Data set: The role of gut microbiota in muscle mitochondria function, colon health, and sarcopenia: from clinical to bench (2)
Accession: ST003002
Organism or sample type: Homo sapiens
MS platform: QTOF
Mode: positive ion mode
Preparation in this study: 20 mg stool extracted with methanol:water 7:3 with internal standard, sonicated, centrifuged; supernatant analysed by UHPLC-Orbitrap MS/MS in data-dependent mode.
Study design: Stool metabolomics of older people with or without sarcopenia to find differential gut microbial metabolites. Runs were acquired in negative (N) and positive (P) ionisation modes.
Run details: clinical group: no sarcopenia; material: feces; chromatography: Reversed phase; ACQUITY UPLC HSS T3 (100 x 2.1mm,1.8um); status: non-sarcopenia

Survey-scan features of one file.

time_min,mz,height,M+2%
0.95,137.002,5.4e3,-
0.95,146.118,4.2e3,-
0.95,72.081,4.2e3,-
0.95,90.483,3.8e3,-
0.95,257.978,2.7e3,-
0.95,63.999,2.6e3,-
0.95,132.138,1.6e3,-
0.95,144.989,1.2e3,-
0.95,105.982,1.2e3,-
0.95,124.039,1.2e3,-
0.96,79.022,3.9e5,3
0.96,923.011,1.3e4,-
0.96,251.974,6.3e3,-
0.96,162.058,5.4e3,-
0.96,192.962,2.4e3,-
0.96,329.988,1.3e3,-
0.98,295.187,8.7e3,-
0.98,322.206,6.5e3,-
0.98,261.204,4.9e3,-
0.99,160.134,3.9e4,-
1.00,130.110,2.6e6,-
1.00,113.083,4.4e4,-
1.00,68.025,7.9e3,-
1.00,357.179,1.9e3,-
1.00,71.061,1.0e5,-
1.00,88.088,7.1e4,-
1.00,85.052,6.1e4,-
1.00,312.122,4.3e4,-
1.00,152.091,4.3e3,-
1.00,60.056,3.3e3,-
1.00,310.127,1.3e3,-
1.01,146.155,5.7e3,-
1.01,179.147,3.5e3,-
1.01,228.077,1.3e3,-
1.03,297.184,2.2e3,-
1.05,145.134,7.2e3,-
1.05,128.107,2.2e3,-
1.06,255.003,1.2e4,8
1.06,97.995,3.4e3,-
1.06,63.999,1.4e3,-
1.06,137.002,1.3e3,-
1.07,79.022,2.0e5,2
1.07,101.004,2.4e3,-
1.07,239.025,2.0e3,25
1.10,58.988,1.3e3,-
1.11,230.187,3.1e4,-
1.12,124.039,1.4e4,-
1.12,150.058,2.7e3,-
1.13,137.046,2.6e4,-
1.13,182.081,5.8e3,-
1.13,165.055,2.6e3,-
1.13,136.076,2.2e3,-
1.13,159.028,2.1e3,-
1.14,145.134,4.8e3,-
1.14,69.070,1.6e3,-
1.15,162.059,1.6e5,2
1.15,116.053,1.3e4,4
1.15,120.012,6.7e3,-
1.15,260.026,3.5e3,-
1.15,74.006,2.3e3,-
1.15,145.032,1.8e3,-
1.15,176.989,9.1e3,-
1.16,251.974,3.0e3,-
1.16,192.962,1.6e3,-
1.17,153.035,2.0e4,-
1.17,158.118,8.2e3,-
1.17,125.040,7.0e3,-
1.17,170.061,3.4e3,-
1.17,97.045,3.3e3,-
1.17,84.081,2.5e3,-
1.19,159.150,3.2e4,-
1.19,100.076,2.0e3,-
1.19,144.124,1.7e3,-
1.19,118.086,1.5e3,-
1.19,140.068,1.5e3,-
1.20,86.097,1.1e5,-
1.20,132.102,9.9e4,-
1.20,230.070,3.0e3,-
1.20,142.123,2.0e3,-
1.24,161.007,3.8e3,-
1.24,924.011,1.5e3,-
1.24,235.992,1.5e3,-
1.25,166.073,1.1e4,-
1.29,137.046,1.3e4,-
1.29,189.043,5.9e3,-
1.29,291.070,1.9e3,-
1.29,269.088,1.2e3,-
1.30,185.997,1.3e3,-
1.31,152.057,1.5e3,-
1.33,244.202,5.3e3,-
1.37,159.149,5.2e3,-
1.37,142.123,1.3e3,-
1.41,217.155,1.4e3,-
1.44,137.046,2.5e3,-
1.48,434.188,8.8e3,7
1.50,152.057,1.5e3,-
1.55,190.945,2.1e3,-
1.58,922.010,1.9e5,-
1.63,923.011,2.0e4,-
1.65,98.976,5.9e4,-
